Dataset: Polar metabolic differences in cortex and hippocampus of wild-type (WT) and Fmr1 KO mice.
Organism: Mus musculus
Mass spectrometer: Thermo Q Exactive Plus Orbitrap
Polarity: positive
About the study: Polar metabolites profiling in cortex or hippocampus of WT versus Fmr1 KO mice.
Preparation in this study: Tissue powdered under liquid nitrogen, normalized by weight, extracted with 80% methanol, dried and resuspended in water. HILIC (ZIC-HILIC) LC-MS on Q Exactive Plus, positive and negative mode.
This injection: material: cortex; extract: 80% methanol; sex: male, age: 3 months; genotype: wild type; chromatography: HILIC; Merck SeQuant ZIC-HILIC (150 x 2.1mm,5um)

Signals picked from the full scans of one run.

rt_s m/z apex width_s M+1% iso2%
678 886.838 1.9e5 23 - -
678 109.836 1.1e5 20 - -
678 627.201 1.1e5 13 - -
678 986.937 1.0e5 19 - -
678 109.869 9.5e4 16 - -
678 434.985 9.2e4 10 - -
678 109.823 7.1e4 10 - -
680 934.165 6.8e5 19 - -
680 840.399 5.5e5 17 - -
680 987.761 4.0e5 29 - -
680 130.086 3.6e5 23 - -
680 884.051 2.5e5 7 - -
680 883.894 2.2e5 9 - -
680 986.113 1.8e5 22 - -
680 883.840 1.8e5 29 - -
680 990.818 1.7e5 16 - -
680 985.112 1.7e5 12 - -
680 929.549 1.6e5 13 89 -
680 935.331 1.5e5 13 123 -
680 984.112 1.4e5 16 - -
680 986.173 1.2e5 19 89 -
680 989.463 1.1e5 12 - -
680 985.407 1.1e5 13 - -
681 884.894 6.8e5 26 - -
681 884.999 4.0e5 23 - -
681 934.996 3.4e5 7 - -
681 932.997 3.1e5 16 - -
681 991.113 2.3e5 22 - -
681 84.081 2.3e5 25 - -
681 985.465 2.1e5 6 55 -
681 989.291 1.9e5 15 76 -
681 990.875 1.9e5 15 - -
681 986.701 1.7e5 15 - -
681 406.145 1.7e5 19 - -
681 486.063 1.7e5 13 - -
681 935.719 1.6e5 13 156 -
681 839.599 1.5e5 17 - -
681 985.883 1.5e5 15 - -
681 109.849 1.5e5 23 - -
681 885.628 1.4e5 10 - -
